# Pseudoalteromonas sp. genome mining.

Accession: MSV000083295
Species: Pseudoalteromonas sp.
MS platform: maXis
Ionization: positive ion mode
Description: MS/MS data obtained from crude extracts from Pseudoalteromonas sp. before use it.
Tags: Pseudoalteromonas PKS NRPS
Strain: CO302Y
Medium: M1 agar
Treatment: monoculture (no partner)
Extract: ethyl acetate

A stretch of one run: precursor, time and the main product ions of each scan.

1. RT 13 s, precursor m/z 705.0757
mass_to_charge: [644.014, 645.013, 602.016, 223.028, 342.112, 420.376, 421.782, 336.990, 622.031, 475.727, 285.012, 498.100, 602.828]
intensity: [100.0, 15.7, 14.5, 7.6, 7.6, 7.4, 7.3, 6.8, 6.5, 6.1, 5.8, 5.7, 5.4]

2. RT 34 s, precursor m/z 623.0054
mass_to_charge: [540.005, 477.989, 558.017, 455.987, 393.971, 475.992, 415.971, 413.975, 541.009, 331.951, 351.959, 269.935, 457.980, 289.941, 353.954, 291.937, 395.966, 373.962]
intensity: [100.0, 41.4, 31.8, 22.8, 22.6, 21.5, 14.5, 13.5, 11.9, 10.9, 8.7, 7.4, 7.3, 6.6, 5.2, 5.2, 4.6, 4.6]

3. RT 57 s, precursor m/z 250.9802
mass_to_charge: [194.938, 212.950, 166.946, 176.929, 204.933, 220.918, 203.940, 208.923, 184.953, 132.941, 192.947, 165.932, 235.966, 196.965, 231.138, 213.957, 198.935, 229.025]
intensity: [100.0, 67.7, 22.7, 18.3, 17.2, 14.2, 13.7, 11.4, 9.6, 9.0, 8.7, 6.8, 6.7, 6.4, 6.1, 6.1, 6.0, 6.0]

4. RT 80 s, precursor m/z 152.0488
mass_to_charge: [135.027, 110.034, 133.049, 150.075, 136.029, 134.043, 107.032, 109.048, 136.073, 122.071, 111.039, 97.072, 108.054, 135.061, 108.019]
intensity: [100.0, 42.5, 23.3, 12.7, 8.4, 8.0, 5.5, 4.9, 4.1, 3.0, 2.8, 2.6, 2.6, 2.6, 2.0]

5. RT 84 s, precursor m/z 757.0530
mass_to_charge: [136.060, 622.032, 137.063, 623.033, 729.935, 713.913, 576.003, 580.777]
intensity: [100.0, 45.1, 10.7, 3.3, 2.4, 2.2, 2.0, 2.0]

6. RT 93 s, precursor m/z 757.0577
mass_to_charge: [136.060, 622.030, 137.064, 477.993, 623.020, 738.965, 540.000, 528.091, 679.623, 326.966, 602.023, 598.463, 152.068, 582.890, 694.966, 528.299, 624.021, 568.926]
intensity: [100.0, 86.8, 17.8, 6.1, 6.0, 4.3, 4.1, 3.8, 3.5, 3.4, 3.2, 3.2, 3.2, 3.2, 3.1, 3.1, 3.0, 2.9]

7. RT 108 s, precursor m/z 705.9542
mass_to_charge: [644.013, 622.031, 645.015, 646.022, 462.347, 324.914, 212.910, 487.847, 575.929, 411.180, 513.795, 513.279, 576.990]
intensity: [100.0, 21.8, 16.3, 10.9, 7.8, 6.7, 6.6, 6.4, 5.5, 5.4, 5.1, 4.7, 4.6]

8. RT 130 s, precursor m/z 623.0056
mass_to_charge: [540.006, 477.989, 558.017, 393.968, 475.994, 455.986, 413.975, 415.970, 331.952, 541.007, 351.962, 457.983, 289.941, 353.953, 291.937, 478.984, 269.936, 395.964]
intensity: [100.0, 41.8, 30.4, 26.9, 23.9, 19.9, 18.4, 15.7, 13.2, 10.8, 8.4, 7.6, 7.0, 6.6, 6.0, 5.5, 5.3, 4.9]

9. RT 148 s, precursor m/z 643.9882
mass_to_charge: [427.781, 550.028, 402.140, 447.137, 453.794, 473.841, 274.981, 454.821, 270.984, 395.825, 410.706, 509.749]
intensity: [100.0, 87.5, 86.5, 83.4, 79.2, 74.0, 72.9, 72.9, 71.9, 71.9, 69.8, 69.8]

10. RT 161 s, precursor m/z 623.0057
mass_to_charge: [540.006, 477.989, 558.016, 393.969, 475.992, 455.987, 413.975, 331.952, 541.008, 415.972, 351.959, 289.941, 457.982, 269.934, 291.937, 290.928, 478.985, 267.940]
intensity: [100.0, 47.1, 28.2, 25.4, 24.0, 21.9, 17.3, 15.9, 14.2, 13.3, 9.5, 8.0, 7.8, 7.1, 6.9, 6.7, 5.7, 5.6]

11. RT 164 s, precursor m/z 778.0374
mass_to_charge: [644.013, 157.045, 159.025, 645.018, 624.961, 522.528, 546.825, 368.388, 427.884, 611.657, 221.122, 596.586, 148.036, 386.795, 158.046, 646.791, 616.274, 468.773]
intensity: [100.0, 31.7, 23.5, 8.2, 5.3, 5.1, 4.8, 4.4, 4.4, 4.4, 4.3, 4.2, 4.1, 4.1, 4.0, 4.0, 3.7, 3.7]

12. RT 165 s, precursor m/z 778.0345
mass_to_charge: [644.013, 157.046, 645.021, 159.023, 520.780, 654.724, 158.046, 381.383, 160.030, 622.040, 173.006, 644.126, 237.112, 156.061, 477.992, 492.401, 495.711, 254.922]
intensity: [100.0, 20.4, 15.9, 14.5, 3.7, 3.6, 3.5, 3.5, 3.3, 3.2, 3.2, 3.0, 2.9, 2.8, 2.8, 2.7, 2.7, 2.6]

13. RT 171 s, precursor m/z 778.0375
mass_to_charge: [644.012, 157.042, 645.015, 158.046, 643.941, 609.821, 555.244, 614.736, 159.030, 405.967, 331.223, 585.130, 448.774, 717.968, 622.021, 547.854]
intensity: [100.0, 29.7, 16.1, 5.7, 3.7, 3.3, 3.3, 3.1, 3.0, 2.9, 2.8, 2.8, 2.8, 2.7, 2.7, 2.6]

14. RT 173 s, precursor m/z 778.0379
mass_to_charge: [644.012, 157.044, 645.015, 646.008, 159.034, 527.074, 644.124, 462.011, 683.944, 502.002, 622.047, 159.022, 561.787]
intensity: [100.0, 34.5, 28.6, 5.1, 4.2, 3.8, 3.6, 3.5, 3.2, 3.0, 3.0, 2.9, 2.9]

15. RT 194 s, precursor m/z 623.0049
mass_to_charge: [540.005, 477.989, 558.016, 393.968, 475.992, 455.987, 413.975, 331.952, 541.007, 415.973, 351.958, 289.942, 290.923, 269.934, 353.954, 457.983, 311.945, 478.987]
intensity: [100.0, 38.0, 30.6, 25.7, 22.8, 17.5, 14.9, 11.4, 10.5, 10.2, 8.1, 6.9, 6.4, 5.5, 5.2, 4.8, 4.8, 4.8]

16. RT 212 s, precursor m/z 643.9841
mass_to_charge: [602.025, 609.707, 329.184, 183.000, 568.288, 508.299]
intensity: [100.0, 73.3, 60.3, 58.6, 57.8, 56.9]

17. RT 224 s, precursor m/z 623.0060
mass_to_charge: [540.005, 477.988, 558.015, 393.969, 475.993, 455.987, 413.974, 415.971, 331.953, 541.008, 351.957, 289.940, 457.981, 373.965, 291.937, 311.946, 395.962, 478.994]
intensity: [100.0, 38.1, 34.8, 24.7, 22.5, 19.9, 16.8, 14.7, 14.4, 13.8, 9.5, 8.7, 6.7, 6.3, 5.7, 5.6, 5.4, 5.0]

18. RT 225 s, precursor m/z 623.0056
mass_to_charge: [540.006, 477.989, 558.016, 393.970, 475.993, 455.987, 413.975, 415.972, 541.009, 331.952, 351.959, 290.928, 457.982, 289.945, 353.952, 287.945, 269.932, 559.019]
intensity: [100.0, 39.9, 32.2, 25.9, 22.2, 20.6, 14.9, 13.8, 13.1, 12.2, 8.6, 7.1, 6.7, 6.7, 5.5, 5.0, 4.7, 4.5]

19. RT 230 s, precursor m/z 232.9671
mass_to_charge: [166.943, 184.955, 158.929, 130.923, 194.945, 132.933, 185.922, 186.931, 201.920, 167.947, 220.913, 167.912, 195.941, 204.942, 176.934, 149.910, 173.952, 202.975]
intensity: [100.0, 32.3, 30.2, 26.9, 25.3, 20.6, 18.6, 18.5, 16.1, 14.6, 14.0, 13.8, 13.5, 13.5, 13.3, 13.3, 13.3, 12.0]

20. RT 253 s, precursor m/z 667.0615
mass_to_charge: [622.028, 623.031, 540.005, 558.010, 622.133]
intensity: [100.0, 15.0, 10.4, 2.9, 2.1]

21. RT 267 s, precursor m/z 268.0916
mass_to_charge: [136.059, 137.062, 119.031, 252.923, 158.973, 176.984, 99.045, 153.091, 164.990, 225.923, 234.010, 111.965, 177.964, 186.131, 209.013, 148.996, 149.093, 208.973]
intensity: [100.0, 12.9, 11.2, 8.4, 8.2, 6.2, 5.6, 5.5, 5.0, 5.0, 4.8, 4.7, 4.7, 4.7, 4.7, 4.7, 4.7, 4.6]

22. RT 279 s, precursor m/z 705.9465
mass_to_charge: [644.015, 645.012, 622.030, 602.026, 646.016, 583.006, 392.977, 595.022, 513.652, 241.992, 538.301, 552.716, 602.122]
intensity: [100.0, 24.4, 19.2, 9.6, 9.3, 8.7, 6.8, 6.1, 5.7, 5.5, 5.4, 5.1, 4.9]

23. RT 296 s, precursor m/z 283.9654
mass_to_charge: [252.928, 240.964, 236.933, 234.918, 204.941, 266.911, 258.970, 206.921, 222.950, 224.928, 254.947, 260.974, 263.916, 242.947, 253.921, 238.885, 190.943, 174.943]
intensity: [100.0, 61.4, 46.3, 38.0, 33.5, 22.9, 21.2, 19.4, 18.8, 16.3, 14.5, 12.8, 11.3, 11.3, 11.3, 9.5, 8.5, 8.5]

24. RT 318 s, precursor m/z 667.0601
mass_to_charge: [622.030, 540.006, 623.035, 624.034, 492.694]
intensity: [100.0, 13.3, 12.9, 2.8, 2.3]

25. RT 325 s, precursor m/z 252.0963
mass_to_charge: [136.059, 194.941, 176.926, 212.948, 204.939, 137.063, 130.925, 167.946, 133.937, 184.958, 119.033, 148.935, 180.921, 120.040, 106.072, 166.940, 205.932, 132.934]
intensity: [100.0, 41.1, 23.0, 14.8, 13.6, 12.0, 10.3, 9.5, 9.2, 9.0, 8.1, 8.0, 7.9, 7.6, 7.2, 7.0, 7.0, 6.7]

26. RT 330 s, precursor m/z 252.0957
mass_to_charge: [136.060, 166.945, 184.949, 194.936, 212.947, 132.938, 180.924, 167.910, 185.927, 204.933, 158.925, 160.905, 185.015, 142.998, 109.049, 133.107, 176.929, 150.912]
intensity: [100.0, 19.3, 17.0, 15.1, 14.6, 14.4, 10.0, 9.2, 8.4, 7.7, 6.4, 6.4, 6.3, 5.6, 5.2, 5.1, 4.9, 4.8]

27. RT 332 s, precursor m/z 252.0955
mass_to_charge: [136.060, 132.939, 137.063, 158.929, 194.942, 204.933, 166.943, 176.924, 202.957, 148.933, 212.949, 203.936, 184.951, 130.923, 208.929, 107.086, 99.047, 180.925]
intensity: [100.0, 26.3, 15.6, 12.5, 10.7, 10.5, 9.9, 9.6, 9.5, 8.4, 8.2, 7.3, 7.3, 6.6, 5.5, 4.3, 4.2, 4.2]

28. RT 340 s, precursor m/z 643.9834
mass_to_charge: [553.776, 465.780, 289.089, 538.839, 482.030, 329.185, 372.779]
intensity: [100.0, 94.4, 93.2, 90.9, 88.6, 84.1, 78.4]

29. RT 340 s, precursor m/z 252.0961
mass_to_charge: [136.060, 137.062, 194.939, 119.035, 166.941, 176.920, 203.937, 204.930, 212.944, 132.937, 176.944, 185.928, 117.053, 183.912, 167.947, 201.922, 202.965, 177.905]
intensity: [100.0, 12.3, 11.1, 7.3, 6.7, 5.3, 5.1, 4.7, 4.7, 4.4, 3.5, 3.5, 3.2, 3.1, 2.9, 2.8, 2.8, 2.7]

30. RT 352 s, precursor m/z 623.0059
mass_to_charge: [540.006, 477.987, 558.015, 393.969, 455.985, 475.993, 415.971, 331.951, 541.010, 413.974, 351.960, 457.980, 289.941, 478.984, 395.965, 353.953, 125.990, 290.923]
intensity: [100.0, 33.4, 29.7, 23.5, 19.0, 18.1, 12.8, 11.1, 10.0, 9.9, 8.6, 7.2, 5.8, 5.5, 4.7, 4.6, 4.6, 4.2]

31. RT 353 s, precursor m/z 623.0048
mass_to_charge: [540.004, 477.988, 558.016, 393.969, 475.993, 455.987, 413.975, 415.971, 331.952, 541.008, 351.959, 289.941, 291.938, 457.983, 353.954, 373.965, 290.923, 287.947]
intensity: [100.0, 44.1, 33.3, 26.5, 24.7, 22.8, 19.4, 16.0, 14.9, 12.4, 10.2, 7.9, 7.6, 7.3, 5.9, 5.6, 5.6, 5.5]

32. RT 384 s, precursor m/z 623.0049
mass_to_charge: [540.007, 477.988, 558.015, 475.993, 393.967, 455.985, 413.975, 415.971, 541.009, 351.956, 331.951, 457.982, 289.942, 395.966, 333.948, 352.945, 269.933, 290.925]
intensity: [100.0, 38.2, 29.9, 25.9, 25.1, 20.3, 18.4, 14.5, 12.9, 11.3, 10.3, 9.3, 7.1, 5.5, 5.3, 5.0, 5.0, 4.6]

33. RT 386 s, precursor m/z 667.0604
mass_to_charge: [622.032, 540.007, 623.038, 477.994, 558.020, 233.927, 407.810, 478.171]
intensity: [100.0, 13.8, 12.1, 3.4, 3.0, 2.5, 2.3, 2.2]

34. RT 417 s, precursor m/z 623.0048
mass_to_charge: [540.005, 477.988, 558.016, 475.993, 393.969, 455.986, 415.973, 413.975, 331.951, 541.009, 289.941, 351.958, 457.983, 290.924, 478.981, 125.989, 373.961, 329.956]
intensity: [100.0, 39.1, 32.3, 23.1, 20.8, 19.7, 15.5, 14.8, 14.6, 11.8, 8.2, 7.8, 7.4, 5.2, 5.1, 4.8, 4.7, 4.5]

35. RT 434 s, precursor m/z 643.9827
mass_to_charge: [392.850, 241.066, 602.013, 440.006, 426.326, 577.790, 436.253, 328.909, 368.957, 523.021, 392.278, 447.226]
intensity: [100.0, 76.2, 71.5, 68.2, 67.5, 66.6, 60.3, 59.5, 59.5, 56.4, 55.5, 52.4]

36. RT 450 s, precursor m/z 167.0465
mass_to_charge: [151.022, 133.012, 115.001, 152.019, 134.013, 149.044, 150.974, 103.052, 117.001, 114.949, 135.005, 116.003, 148.070, 116.987]
intensity: [100.0, 72.3, 26.4, 25.1, 17.2, 8.8, 6.7, 6.7, 6.0, 5.8, 4.9, 4.4, 4.2, 4.1]

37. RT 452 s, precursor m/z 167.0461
mass_to_charge: [133.011, 151.022, 152.025, 149.045, 115.000, 134.011, 135.010, 116.005, 150.045, 150.918]
intensity: [100.0, 89.4, 23.1, 9.4, 8.5, 8.4, 8.4, 5.9, 5.5, 4.1]

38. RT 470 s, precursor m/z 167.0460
mass_to_charge: [151.022, 133.011, 134.013, 152.023, 115.002, 149.044, 135.009, 150.043, 153.021, 136.096, 105.058, 120.077]
intensity: [100.0, 88.4, 26.1, 24.6, 21.4, 12.5, 5.9, 5.6, 4.5, 2.5, 2.5, 2.3]

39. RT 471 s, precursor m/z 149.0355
mass_to_charge: [133.012, 114.998, 114.949, 133.041, 108.043, 134.017, 116.004, 147.089, 133.960, 122.953, 132.960]
intensity: [100.0, 48.0, 24.7, 24.0, 21.7, 17.7, 16.8, 12.5, 11.7, 11.4, 9.5]

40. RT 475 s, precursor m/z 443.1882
mass_to_charge: [425.196, 426.199, 407.186, 408.187, 427.197]
intensity: [100.0, 23.3, 13.0, 3.2, 3.2]

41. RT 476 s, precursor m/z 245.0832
mass_to_charge: [181.095, 125.069, 180.173, 182.099, 153.101, 127.050, 238.021, 190.994, 117.058, 243.069, 137.098, 152.057, 199.087, 109.032, 124.071, 139.048, 102.090, 184.000]
intensity: [100.0, 17.5, 16.6, 10.4, 8.6, 6.4, 2.5, 2.4, 2.4, 2.2, 2.2, 2.2, 2.2, 2.1, 2.1, 2.1, 2.0, 2.0]

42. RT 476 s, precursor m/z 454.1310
mass_to_charge: [239.044, 393.156, 240.029, 408.145, 307.103, 452.159, 325.118, 257.057, 225.030, 272.042, 375.152, 242.040, 255.039, 378.142, 295.071, 294.056, 258.042, 406.138]
intensity: [100.0, 99.2, 79.4, 77.8, 66.4, 65.1, 64.6, 63.8, 60.6, 60.2, 58.0, 57.0, 55.4, 54.9, 54.0, 48.3, 46.4, 44.0]

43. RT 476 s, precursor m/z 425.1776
mass_to_charge: [407.183, 423.184, 378.243, 240.961, 324.113, 314.980, 300.941, 333.785, 364.182, 408.177, 190.110, 345.166, 207.056, 318.945, 308.111, 311.023, 224.929, 381.194]
intensity: [100.0, 28.3, 24.9, 24.2, 20.3, 18.4, 18.1, 17.2, 16.8, 16.7, 16.2, 15.7, 15.5, 15.5, 14.8, 14.4, 14.3, 14.3]

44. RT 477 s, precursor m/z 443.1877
mass_to_charge: [425.198, 426.201, 407.186, 408.193, 427.202, 389.177, 351.130]
intensity: [100.0, 19.9, 16.6, 4.6, 3.0, 2.3, 2.1]

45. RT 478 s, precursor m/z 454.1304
mass_to_charge: [239.046, 380.156, 406.142, 258.041, 272.043, 257.058, 378.146, 237.035, 240.028, 243.044, 301.085, 309.045, 325.119, 211.052, 393.159, 295.064, 156.006, 241.063]
intensity: [100.0, 94.8, 92.9, 90.1, 75.3, 74.1, 73.3, 65.1, 62.3, 58.8, 58.7, 58.3, 55.9, 53.4, 52.4, 49.8, 49.3, 48.7]

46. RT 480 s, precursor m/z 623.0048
mass_to_charge: [540.006, 477.989, 558.017, 393.968, 455.989, 475.994, 413.975, 415.973, 331.952, 541.009, 351.956, 289.942, 269.937, 457.981, 353.956, 373.965, 559.018, 395.963]
intensity: [100.0, 38.4, 32.7, 20.4, 17.8, 16.0, 14.8, 12.5, 11.9, 11.7, 6.3, 5.7, 5.6, 5.6, 5.0, 5.0, 4.6, 4.6]

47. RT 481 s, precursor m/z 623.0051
mass_to_charge: [540.004, 477.989, 558.015, 393.968, 455.987, 475.994, 413.975, 331.953, 415.969, 541.007, 351.958, 353.957, 289.941, 457.986, 290.924, 269.934, 329.961, 478.987]
intensity: [100.0, 37.6, 32.2, 26.3, 21.3, 20.5, 14.4, 14.1, 13.5, 12.5, 9.7, 7.5, 6.4, 6.2, 5.8, 5.4, 5.2, 4.8]

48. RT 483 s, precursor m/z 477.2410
mass_to_charge: [432.204, 433.209, 294.171, 191.103, 276.156, 414.194, 295.168, 434.203, 266.176, 387.192, 219.104, 220.126, 163.105, 213.047, 460.244, 229.929, 302.107, 459.249]
intensity: [100.0, 35.1, 30.6, 11.0, 9.6, 9.4, 9.4, 7.1, 6.2, 5.5, 5.2, 3.8, 3.6, 3.4, 3.4, 3.4, 3.3, 3.3]

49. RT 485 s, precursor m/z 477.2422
mass_to_charge: [432.204, 294.168, 433.207, 414.186, 276.156, 430.182, 386.205, 474.091, 317.987, 219.939, 182.972, 152.121, 334.051, 436.066, 449.316, 300.930, 208.949, 255.040]
intensity: [100.0, 44.1, 29.4, 29.2, 16.6, 15.7, 14.8, 14.1, 12.9, 12.8, 12.1, 12.0, 12.0, 11.5, 11.5, 11.0, 10.9, 10.9]

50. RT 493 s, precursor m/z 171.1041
mass_to_charge: [169.074, 168.067, 134.988, 141.054, 135.005, 144.076, 112.981, 116.060, 142.059, 128.942, 136.008, 114.898, 152.947]
intensity: [100.0, 10.1, 8.8, 7.7, 7.1, 7.0, 6.8, 6.2, 5.9, 5.8, 5.4, 5.2, 4.6]

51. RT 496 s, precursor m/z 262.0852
mass_to_charge: [217.073, 219.088, 218.076, 107.047, 98.974, 188.106, 136.076, 220.096, 244.083, 155.078, 173.010, 235.084, 207.091, 116.985, 197.132, 108.049, 154.073, 191.069]
intensity: [100.0, 50.6, 28.5, 24.6, 18.0, 10.6, 9.9, 9.9, 8.9, 8.3, 7.9, 7.5, 7.4, 5.9, 5.7, 5.7, 5.2, 5.0]

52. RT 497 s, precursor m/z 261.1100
mass_to_charge: [107.047, 217.073, 154.072, 219.092, 218.078, 113.067, 136.072, 153.060, 120.043, 155.076, 235.083, 116.980, 130.055, 188.103, 137.122, 147.038, 146.064, 158.990]
intensity: [100.0, 81.8, 36.0, 29.7, 23.3, 21.2, 20.8, 18.8, 17.5, 16.7, 16.6, 15.7, 15.5, 14.9, 14.8, 14.7, 13.7, 13.4]

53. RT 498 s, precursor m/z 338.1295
mass_to_charge: [164.091, 152.052, 165.095, 206.141, 211.084, 270.993, 255.108, 178.068, 135.032, 220.978, 202.966, 235.993, 279.870, 304.194, 137.088, 182.995, 286.182, 253.133]
intensity: [100.0, 11.4, 10.7, 5.4, 5.1, 5.1, 4.5, 4.2, 4.1, 4.0, 4.0, 4.0, 4.0, 3.8, 3.7, 3.5, 3.5, 3.4]

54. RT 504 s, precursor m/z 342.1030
mass_to_charge: [228.064, 288.085, 150.053, 162.052, 246.073, 264.087, 229.065, 306.088, 192.063, 174.054, 130.063, 200.068, 144.047, 204.066, 148.039, 158.056, 118.064, 180.063]
intensity: [100.0, 79.2, 75.0, 57.2, 49.6, 38.1, 35.1, 29.0, 28.4, 27.5, 22.9, 20.8, 20.0, 16.4, 15.5, 14.4, 14.3, 14.1]

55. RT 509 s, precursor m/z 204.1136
mass_to_charge: [146.057, 136.060, 128.047, 148.059, 119.034, 163.046, 106.041, 147.025, 136.103, 137.059, 130.059, 158.925, 160.080, 129.053, 177.110, 186.088, 157.085, 140.955]
intensity: [100.0, 87.2, 33.9, 25.8, 14.9, 9.3, 8.6, 8.1, 6.8, 5.4, 4.8, 4.7, 4.4, 3.8, 3.8, 3.8, 3.8, 3.7]

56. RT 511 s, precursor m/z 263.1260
mass_to_charge: [107.046, 136.074, 190.124, 206.082, 119.048, 247.086, 173.092, 157.091, 114.042, 137.079, 191.121, 117.998, 174.053, 235.081, 258.971, 135.061, 219.083, 224.034]
intensity: [100.0, 79.1, 52.3, 52.3, 41.2, 31.8, 19.1, 18.0, 16.9, 15.8, 14.0, 13.8, 13.7, 13.5, 12.8, 12.2, 12.2, 11.7]

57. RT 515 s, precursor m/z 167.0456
mass_to_charge: [151.021, 133.011, 115.000, 103.057, 134.010, 164.877, 107.998, 149.044, 110.059, 165.017, 109.069, 120.077, 152.016, 123.112, 155.011, 135.001, 153.027, 104.047]
intensity: [100.0, 89.2, 25.0, 14.5, 13.1, 12.6, 11.3, 11.2, 10.4, 10.3, 9.3, 8.9, 8.9, 8.8, 8.8, 8.5, 8.3, 7.7]

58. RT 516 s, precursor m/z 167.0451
mass_to_charge: [151.021, 133.011, 115.004, 152.027, 134.011, 149.109, 149.044, 153.025, 137.106, 139.121, 135.087, 135.009, 137.955, 107.060, 124.076, 134.079, 133.074, 119.066]
intensity: [100.0, 82.8, 50.8, 36.1, 31.9, 31.4, 18.9, 17.7, 17.4, 16.2, 13.2, 12.3, 12.3, 11.5, 11.4, 10.9, 10.4, 10.3]

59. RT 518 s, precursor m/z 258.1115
mass_to_charge: [220.085, 238.096, 239.099, 130.061, 168.080, 221.086, 98.977, 225.043, 109.074, 148.039, 96.044, 112.073, 240.098, 160.918, 107.061, 136.059, 228.064, 212.127]
intensity: [100.0, 70.8, 33.5, 20.7, 15.8, 13.4, 13.0, 12.7, 12.2, 11.7, 11.3, 11.2, 10.0, 9.6, 9.4, 8.7, 8.4, 8.1]

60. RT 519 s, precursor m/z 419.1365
mass_to_charge: [211.142, 243.087, 251.114, 377.143, 401.140, 212.147, 105.068, 252.124, 160.062, 183.138, 179.115, 341.128, 378.809, 244.089, 389.200, 172.079, 330.815, 238.067]
intensity: [100.0, 27.9, 25.5, 19.7, 17.7, 13.3, 10.8, 7.2, 5.4, 4.9, 4.5, 4.2, 4.1, 4.0, 3.8, 3.7, 3.7, 3.6]

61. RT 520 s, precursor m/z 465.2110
mass_to_charge: [406.214, 389.215, 211.140, 405.197, 378.178, 206.001, 222.122, 423.234, 209.090, 398.342, 320.160, 334.179, 127.085, 307.161, 262.974, 250.112, 185.067, 207.121]
intensity: [100.0, 75.8, 69.5, 65.9, 43.8, 41.1, 41.1, 37.1, 33.0, 32.4, 31.9, 30.8, 29.7, 29.4, 27.9, 27.7, 27.4, 25.8]

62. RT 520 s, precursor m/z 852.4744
mass_to_charge: [850.497, 644.009]
intensity: [100.0, 46.2]

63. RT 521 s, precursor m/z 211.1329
mass_to_charge: [154.071, 138.126, 183.146, 153.062, 155.078, 184.149, 153.137, 137.070, 155.154, 112.028, 98.059, 126.039, 194.116, 126.076, 127.088, 114.085, 163.117, 167.061]
intensity: [100.0, 55.5, 47.5, 45.1, 37.4, 30.9, 23.2, 19.6, 19.6, 17.9, 17.7, 16.4, 13.6, 13.2, 12.0, 11.4, 11.1, 10.3]

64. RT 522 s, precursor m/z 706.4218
mass_to_charge: [704.438]
intensity: [100.0]

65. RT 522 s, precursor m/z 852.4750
mass_to_charge: [850.495, 644.027, 644.009, 323.114, 644.998, 563.828, 705.966, 234.067, 461.021, 502.974, 233.027, 195.119, 541.154, 637.195, 162.075, 348.016, 541.270, 282.062]
intensity: [100.0, 85.7, 79.6, 55.5, 53.5, 53.0, 47.7, 46.5, 44.1, 42.0, 41.6, 39.2, 38.3, 38.3, 38.0, 38.0, 38.0, 37.5]

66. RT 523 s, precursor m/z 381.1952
mass_to_charge: [181.095, 153.099, 201.119, 283.127, 228.064, 138.093, 187.064, 240.060, 319.046, 154.101, 137.064, 203.072, 182.099, 292.079, 295.095, 316.103, 136.056, 146.055]
intensity: [100.0, 32.6, 10.6, 8.1, 7.6, 6.7, 6.1, 5.9, 5.6, 5.5, 5.1, 5.1, 4.7, 4.7, 4.6, 4.5, 4.5, 4.4]

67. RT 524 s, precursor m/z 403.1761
mass_to_charge: [175.079, 341.050, 115.959, 195.097, 111.078, 112.106, 293.689, 133.973, 166.946, 158.058, 201.122, 377.076, 183.108, 148.108, 128.954, 239.087, 199.065, 127.109]
intensity: [100.0, 90.7, 79.6, 63.7, 61.9, 57.9, 57.5, 53.1, 53.1, 50.0, 50.0, 47.8, 47.3, 46.9, 46.4, 46.0, 45.6, 44.7]

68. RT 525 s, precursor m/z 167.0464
mass_to_charge: [151.022, 133.012, 134.011, 115.004, 152.023, 115.999, 149.047, 167.048, 125.108, 131.037, 131.984, 114.949, 135.016, 140.983, 152.051, 106.983, 109.065, 134.998]
intensity: [100.0, 75.9, 24.7, 16.1, 13.9, 10.9, 9.8, 8.5, 6.1, 4.6, 4.5, 4.3, 4.3, 4.3, 4.1, 3.9, 3.8, 3.7]

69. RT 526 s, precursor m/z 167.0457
mass_to_charge: [151.021, 133.012, 115.001, 153.017, 134.011, 135.008, 152.022, 116.999, 137.106, 150.111, 107.061, 103.054, 150.008, 124.072, 127.086, 139.086, 149.084, 150.049]
intensity: [100.0, 53.4, 19.5, 16.2, 15.7, 11.4, 11.4, 7.2, 6.6, 6.5, 4.9, 4.7, 4.6, 4.4, 4.0, 3.7, 3.7, 3.6]

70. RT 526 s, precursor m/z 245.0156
mass_to_charge: [199.050, 125.068, 215.120, 153.063, 120.077, 137.067, 169.129, 205.000, 160.111, 167.104, 132.042, 200.057, 242.014, 151.048, 166.082, 123.113, 123.084, 173.110]
intensity: [100.0, 18.7, 12.6, 12.3, 12.0, 11.2, 9.4, 9.3, 8.4, 8.3, 8.1, 8.1, 8.1, 7.7, 7.7, 7.6, 7.2, 7.2]

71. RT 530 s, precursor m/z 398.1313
mass_to_charge: [182.047, 266.104, 248.094, 267.108, 183.049, 268.101, 231.067, 136.059, 184.045, 250.093, 194.050, 214.046, 130.062]
intensity: [100.0, 83.6, 25.4, 11.8, 6.8, 5.9, 5.5, 4.3, 3.3, 2.7, 2.5, 2.2, 2.2]

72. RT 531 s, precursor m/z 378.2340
mass_to_charge: [170.019, 136.058, 167.015, 185.020, 295.095, 211.141, 257.102, 233.123, 313.103, 331.117, 248.141, 229.095, 137.055, 239.078, 171.023, 176.012, 317.111, 144.072]
intensity: [100.0, 61.1, 16.5, 16.3, 14.5, 12.1, 11.5, 10.1, 10.0, 9.6, 7.4, 6.3, 6.2, 6.2, 6.0, 6.0, 5.4, 5.3]

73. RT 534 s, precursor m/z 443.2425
mass_to_charge: [233.125, 211.144, 301.071, 174.073, 251.142, 341.033, 234.131, 223.098, 176.998, 329.657, 151.016, 98.096, 244.003, 133.096, 425.193, 136.080, 189.163, 255.103]
intensity: [100.0, 29.2, 13.1, 11.5, 10.9, 10.8, 10.7, 10.2, 10.1, 9.9, 9.2, 9.2, 9.2, 8.7, 8.7, 8.4, 8.4, 8.4]

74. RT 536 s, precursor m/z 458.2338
mass_to_charge: [440.245, 320.222, 211.146, 441.246, 245.123, 208.205, 194.081, 291.052, 117.053, 213.107, 96.048, 301.068, 340.946, 243.018, 105.022, 323.053, 209.104, 206.000]
intensity: [100.0, 56.4, 52.4, 44.0, 41.4, 33.1, 32.9, 31.9, 29.6, 29.0, 28.2, 27.2, 25.8, 23.7, 23.5, 23.5, 23.3, 23.1]
